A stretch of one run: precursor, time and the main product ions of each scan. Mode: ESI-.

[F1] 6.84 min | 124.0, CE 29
61.8 100
123.9 82
79.5 65
104.8 34
105.9 13
91.7 12
103.6 6
78.6 6
59.7 4

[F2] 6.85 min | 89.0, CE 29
88.7 100
75.0 1

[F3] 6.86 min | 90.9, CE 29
90.7 100
89.9 8

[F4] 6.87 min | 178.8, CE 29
134.8 100
160.8 53
142.8 23
118.7 13
88.8 10
130.7 8
148.7 8
112.8 7
179.1 6

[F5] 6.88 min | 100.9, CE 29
100.8 100
81.9 1
56.9 1
82.9 1
66.9 1

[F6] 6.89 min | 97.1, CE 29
96.7 100
52.7 3

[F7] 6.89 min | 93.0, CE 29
92.8 100
61.0 1
59.1 1
61.9 1

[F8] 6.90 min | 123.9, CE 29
79.7 100
123.9 83
61.7 80
104.9 20
91.9 18
104.1 14
59.7 7
105.8 6

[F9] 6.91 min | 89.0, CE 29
88.8 100
87.8 9

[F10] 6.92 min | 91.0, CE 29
90.8 100
58.9 1
59.9 1
88.9 1

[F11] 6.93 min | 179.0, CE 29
134.7 100
160.8 52
142.9 27
118.8 21
88.8 17
130.9 5
106.7 4

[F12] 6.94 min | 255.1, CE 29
255.2 100
236.8 46
240.9 22
232.2 19
211.2 19
243.1 19
222.0 17
210.2 14
226.8 12
242.5 9
238.2 8
233.0 6
239.0 6
154.9 4
245.3 4
192.2 3
156.8 3
225.2 3
170.8 3
197.0 2
241.6 2
193.1 2

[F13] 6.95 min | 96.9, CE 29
96.7 100
52.7 4

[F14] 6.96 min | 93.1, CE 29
92.7 100
73.9 1
61.0 1
59.9 1

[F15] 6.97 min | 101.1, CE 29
100.8 100
72.8 1
82.0 1
70.9 1

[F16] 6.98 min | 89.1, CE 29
88.8 100
88.0 7

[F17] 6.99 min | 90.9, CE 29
90.7 100
71.9 1

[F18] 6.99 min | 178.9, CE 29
134.8 100
161.0 52
142.9 26
118.8 20
88.9 16
158.8 8
112.8 6
160.4 6
148.9 5
116.9 5

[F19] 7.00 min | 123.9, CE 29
61.7 100
79.7 57
123.9 47
104.9 29
103.8 7
92.0 7
90.8 7
92.8 4

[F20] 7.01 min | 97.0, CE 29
96.7 100
52.7 4

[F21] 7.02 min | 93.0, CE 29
92.8 100
72.9 1

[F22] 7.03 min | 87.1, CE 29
86.8 100

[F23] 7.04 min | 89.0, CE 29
88.9 100
87.9 11

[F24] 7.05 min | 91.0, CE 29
90.7 100

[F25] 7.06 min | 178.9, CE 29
134.6 100
160.9 57
142.9 28
118.9 13
88.9 10
130.8 5
179.1 4

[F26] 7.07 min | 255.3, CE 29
255.2 100
237.1 52
241.1 22
245.6 17
242.0 17
212.6 15
224.7 10
233.0 9
210.8 9
211.7 7
169.4 7
222.8 6
227.3 5
172.3 5
226.4 4
191.0 4
231.1 4
86.8 4
130.7 3
209.6 3
167.1 2
185.9 2

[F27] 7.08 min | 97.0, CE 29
96.8 100
52.7 4

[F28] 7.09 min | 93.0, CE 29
92.9 100
91.9 5

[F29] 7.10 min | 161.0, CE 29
116.8 100
131.0 92
132.9 63
100.9 60
72.8 55
160.9 29
88.8 20
143.0 20
96.6 18
102.8 15
84.7 14
112.9 13
114.8 12
130.1 11
141.9 11
58.9 11
99.7 8
98.8 7
80.8 7
86.7 7
129.0 6

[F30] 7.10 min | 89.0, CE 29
88.8 100
87.8 6

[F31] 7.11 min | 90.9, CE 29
90.8 100
88.9 1

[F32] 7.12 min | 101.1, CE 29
100.9 100
72.9 1
82.9 1

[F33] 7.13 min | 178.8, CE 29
134.6 100
160.9 44
118.9 17
142.9 15
88.9 12
130.9 6
124.8 4

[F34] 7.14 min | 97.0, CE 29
96.7 100
52.7 3

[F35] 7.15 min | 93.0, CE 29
92.7 100
73.9 1
63.0 1

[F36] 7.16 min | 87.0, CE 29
86.7 100
85.8 7

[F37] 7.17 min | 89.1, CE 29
88.8 100
74.9 1

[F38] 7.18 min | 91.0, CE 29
90.8 100
71.9 1

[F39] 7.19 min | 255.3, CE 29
255.2 100
237.3 29
241.0 23
246.2 17
242.1 13
243.1 12
232.0 12
212.3 9
211.1 7
236.3 3
226.4 3
244.8 3
213.2 3
179.0 2
89.0 1

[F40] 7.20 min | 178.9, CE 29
134.9 100
160.9 52
142.9 24
118.8 17
88.7 14
134.2 14
148.6 6
166.8 6
130.9 6
86.7 5

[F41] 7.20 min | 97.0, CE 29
96.6 100
52.8 4

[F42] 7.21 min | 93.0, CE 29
92.8 100
73.0 1

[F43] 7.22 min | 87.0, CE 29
86.8 100
86.1 11

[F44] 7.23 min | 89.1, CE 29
88.7 100
88.0 9

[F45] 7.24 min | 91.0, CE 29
90.7 100
89.1 1

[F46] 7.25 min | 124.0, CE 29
61.8 100
79.6 75
123.8 75
104.8 10
103.8 10

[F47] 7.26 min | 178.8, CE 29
134.8 100
161.0 53
142.9 14
118.8 14
88.7 11
130.8 6
179.0 4

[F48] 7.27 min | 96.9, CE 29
96.7 100
52.7 4

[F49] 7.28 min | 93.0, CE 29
92.7 100
74.0 1
90.0 1

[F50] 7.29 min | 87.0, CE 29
86.7 100

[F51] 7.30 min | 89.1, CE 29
88.8 100
59.0 1

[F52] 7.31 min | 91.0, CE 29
90.9 100
89.9 7

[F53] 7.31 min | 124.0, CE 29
61.8 100
79.5 90
123.9 75
104.8 10
103.6 9
59.8 8
91.8 5
96.9 4

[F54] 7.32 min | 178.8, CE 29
134.8 100
161.0 58
142.9 18
88.7 11
86.7 8
118.9 6
179.2 6
159.0 6
149.1 5
106.6 5
133.3 4
130.7 4

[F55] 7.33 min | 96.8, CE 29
96.7 100
52.8 3

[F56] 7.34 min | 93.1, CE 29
92.7 100
73.9 1
59.9 1

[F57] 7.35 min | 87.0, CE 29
86.8 100
85.8 8

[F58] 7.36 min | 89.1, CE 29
88.7 100
74.9 1

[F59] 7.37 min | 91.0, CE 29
90.7 100
73.0 1
70.9 1
60.0 1
88.0 1

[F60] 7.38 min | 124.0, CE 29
61.8 100
79.6 78
124.1 69
104.8 14
103.9 9
92.9 8
105.8 7
96.8 4

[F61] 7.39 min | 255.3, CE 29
255.2 100
237.1 19
212.8 16
246.7 10
230.9 10
242.8 9
211.1 5
169.2 5
245.7 4
161.1 4
210.4 4
212.2 4
232.0 3
166.9 3
194.3 3
178.2 2
149.9 2
233.8 2
195.0 2
209.0 2
241.4 2
192.1 2

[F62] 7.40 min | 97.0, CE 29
96.8 100
52.8 3

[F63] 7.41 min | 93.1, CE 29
92.7 100

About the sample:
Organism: Nicotiana tabacum
Preparation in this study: Lyophilized leaf (6 mg) extracted in methanol with recovery standards on a MicroLab STAR system; split for LC and GC. LC-MS on Thermo LTQ in positive and negative ion modes.
Material: leaf
Strain: White Burley
Method: LC-MS negative ion mode, Thermo LTQ
Study: M-CMV infected Nicotiana tabacum
